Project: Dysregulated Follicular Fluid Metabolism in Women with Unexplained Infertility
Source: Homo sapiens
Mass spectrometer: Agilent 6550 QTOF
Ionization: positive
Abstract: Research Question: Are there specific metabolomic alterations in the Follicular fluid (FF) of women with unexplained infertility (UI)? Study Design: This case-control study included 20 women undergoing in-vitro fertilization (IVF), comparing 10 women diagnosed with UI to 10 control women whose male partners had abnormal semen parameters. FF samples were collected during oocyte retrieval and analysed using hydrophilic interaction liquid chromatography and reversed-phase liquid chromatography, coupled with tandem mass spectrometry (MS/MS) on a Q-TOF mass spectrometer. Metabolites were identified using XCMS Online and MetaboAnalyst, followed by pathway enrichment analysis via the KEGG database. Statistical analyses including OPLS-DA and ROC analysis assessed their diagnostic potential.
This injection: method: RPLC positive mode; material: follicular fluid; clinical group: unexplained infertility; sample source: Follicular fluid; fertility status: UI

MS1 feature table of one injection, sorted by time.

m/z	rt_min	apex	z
317.2086	8.06	9.7e3	1
217.1934	8.06	4.5e3	-
175.1469	8.06	4.3e3	-
371.0987	8.06	3.0e3	-
370.2388	8.06	2.8e3	-
462.2855	8.06	2.4e3	-
383.2821	8.06	2.0e3	-
405.2603	8.06	2.0e3	-
291.2291	8.06	1.9e3	-
423.3269	8.11	1.2e4	1
243.1732	8.11	1.0e4	1
435.2853	8.11	7.8e3	1
340.2822	8.11	7.1e3	1
251.1984	8.11	6.3e3	-
250.2149	8.11	4.1e3	-
539.1074	8.11	2.5e3	-
431.2726	8.11	2.5e3	-
387.2479	8.11	2.4e3	-
356.2385	8.11	2.4e3	-
319.2234	8.17	7.5e3	-
440.3537	8.17	5.6e3	-
259.2037	8.17	5.3e3	-
330.2473	8.17	4.8e3	-
175.1109	8.17	4.4e3	-
343.2230	8.17	3.9e3	-
127.0996	8.17	3.7e3	-
261.2210	8.17	3.2e3	-
410.3221	8.17	2.9e3	-
257.2224	8.17	2.8e3	-
492.3057	8.22	5.9e3	-
384.3072	8.22	5.7e3	-
474.3190	8.22	5.4e3	-
352.2438	8.22	5.1e3	-
285.2203	8.22	4.9e3	-
298.2721	8.22	4.5e3	-
307.1889	8.22	3.8e3	-
548.2397	8.22	3.3e3	-
363.2183	8.22	3.1e3	-
329.1694	8.22	2.8e3	-
267.2291	8.22	2.8e3	-
561.2304	8.22	2.5e3	-
425.2676	8.22	2.5e3	-
127.1098	8.22	2.3e3	-
307.2228	8.22	2.1e3	-
342.2977	8.28	1.2e4	-
433.3270	8.28	1.1e4	1
427.2832	8.28	1.0e4	-
117.0692	8.28	1.0e4	-
484.3797	8.28	5.2e3	-
446.3585	8.28	4.8e3	-
214.2154	8.28	4.1e3	-
309.2392	8.28	3.9e3	-
353.2625	8.28	3.1e3	-
428.3314	8.28	3.0e3	-
354.2978	8.28	2.8e3	-
256.2981	8.28	2.6e3	-
249.2187	8.28	2.2e3	-
536.4249	8.28	1.9e3	-
523.4506	8.28	1.9e3	-
448.2892	8.34	8.6e3	1
441.2609	8.34	8.4e3	1
474.3542	8.34	8.1e3	-
305.2453	8.34	8.0e3	-
157.1002	8.34	6.8e3	-
457.3632	8.34	6.6e3	-
467.3541	8.34	5.8e3	-
258.2772	8.34	5.8e3	-
366.2984	8.34	5.6e3	1
456.3284	8.34	5.0e3	-
365.3177	8.34	5.0e3	-
359.1478	8.34	4.6e3	-
343.2961	8.34	4.3e3	-
293.2429	8.34	4.0e3	-
448.3733	8.34	3.6e3	-
360.2314	8.34	3.4e3	-
375.2512	8.34	3.3e3	-
285.2392	8.34	3.3e3	-
409.2726	8.34	3.2e3	-
412.3371	8.34	2.9e3	-
475.3474	8.34	2.9e3	-
434.2699	8.34	2.7e3	-
425.2132	8.34	2.7e3	-
291.2512	8.34	2.7e3	-
330.2975	8.34	2.6e3	-
351.2484	8.34	2.5e3	-
504.3800	8.34	2.4e3	-
251.2344	8.34	2.4e3	-
191.1052	8.34	2.1e3	-
269.2465	8.34	2.1e3	-
281.2450	8.39	9.3e3	1
540.3614	8.39	7.7e3	-
364.3389	8.39	7.1e3	-
540.3046	8.39	6.2e3	1
371.2546	8.39	5.7e3	-
574.2599	8.39	5.7e3	-
471.3273	8.39	5.6e3	-
472.3465	8.39	4.6e3	-
528.3640	8.39	4.5e3	-
403.2296	8.39	4.2e3	-
493.3099	8.39	4.2e3	-
547.2152	8.39	3.9e3	-
473.3443	8.39	3.5e3	-
212.2357	8.39	3.4e3	-
319.2820	8.39	3.1e3	-
534.3124	8.39	2.9e3	-
300.2875	8.39	2.6e3	-
372.2168	8.39	2.4e3	-
409.3040	8.39	2.2e3	-
350.3026	8.39	2.0e3	-
344.3126	8.44	1.2e4	1
441.3687	8.44	1.2e4	-
321.2387	8.44	9.0e3	-
363.3060	8.44	9.0e3	1
550.2742	8.44	8.4e3	1
329.2450	8.44	8.3e3	-
419.2738	8.44	7.8e3	-
500.2730	8.44	6.7e3	-
564.3024	8.44	6.3e3	-
528.4052	8.44	4.5e3	-
368.3119	8.44	4.5e3	-
524.4630	8.44	4.3e3	-
566.2720	8.44	4.3e3	-
254.2463	8.44	4.2e3	-
511.3814	8.44	4.1e3	-
283.2600	8.44	3.8e3	-
388.3389	8.44	3.7e3	-
311.2539	8.44	3.7e3	-
529.2045	8.44	3.6e3	-
583.2519	8.44	3.6e3	-
385.2942	8.44	3.6e3	-
307.2602	8.44	3.0e3	-
283.1733	8.44	2.9e3	-
532.2795	8.44	2.7e3	-
367.1789	8.44	2.7e3	-
502.4187	8.44	2.7e3	-
401.2996	8.44	2.5e3	-
239.1475	8.44	2.3e3	-
369.3121	8.44	2.2e3	-
295.2602	8.44	2.1e3	-
452.2767	8.44	2.0e3	-
600.2754	8.49	1.3e4	1
408.3647	8.49	7.8e3	-
337.2714	8.49	7.4e3	1
464.3039	8.49	6.8e3	1
443.3831	8.49	6.2e3	-
324.2879	8.49	6.2e3	-
425.3730	8.49	6.0e3	1
323.2543	8.49	5.7e3	-
423.3567	8.49	5.4e3	-
594.2591	8.49	5.0e3	-
386.3233	8.49	4.9e3	-
476.3099	8.49	4.8e3	1
524.2726	8.49	4.4e3	-
348.2868	8.49	4.1e3	-
487.3248	8.49	3.6e3	-
378.3546	8.49	3.0e3	-
533.3737	8.49	2.9e3	-
355.2803	8.49	2.8e3	-
537.3340	8.49	2.7e3	-
219.2094	8.49	2.7e3	-
555.4095	8.49	2.6e3	-
506.3215	8.49	2.5e3	-
377.3228	8.49	2.2e3	-
558.2915	8.55	1.0e4	1
463.2997	8.55	9.1e3	-
483.2452	8.55	7.2e3	-
344.2120	8.55	7.0e3	-
532.3812	8.55	6.8e3	-
515.3539	8.55	6.3e3	-
506.4509	8.55	5.5e3	-
560.4090	8.55	4.1e3	-
512.4105	8.55	4.1e3	-
578.2777	8.55	3.8e3	-
407.3337	8.55	3.7e3	-
987.6342	8.55	3.5e3	-
327.2002	8.55	3.2e3	-
572.4316	8.55	3.2e3	-
476.2711	8.55	2.9e3	-
465.3376	8.55	2.6e3	-
466.3414	8.55	2.2e3	-
530.3170	8.55	1.9e3	-
526.2915	8.61	1.2e4	-
539.3110	8.61	8.3e3	2
279.6456	8.61	8.1e3	-
590.3161	8.61	7.4e3	1
798.9740	8.61	6.5e3	2
564.3428	8.61	6.5e3	-
242.2824	8.61	5.5e3	-
559.3797	8.61	5.3e3	-
452.3904	8.61	5.0e3	-
997.6199	8.61	4.0e3	-
551.3099	8.61	4.0e3	-
778.9852	8.61	3.9e3	2
603.2873	8.61	3.8e3	-
973.6193	8.61	3.6e3	-
581.3614	8.61	2.1e3	-
527.3104	8.66	1.2e4	2
526.3232	8.66	9.6e3	-
774.9736	8.66	7.5e3	2
786.9743	8.66	7.0e3	2
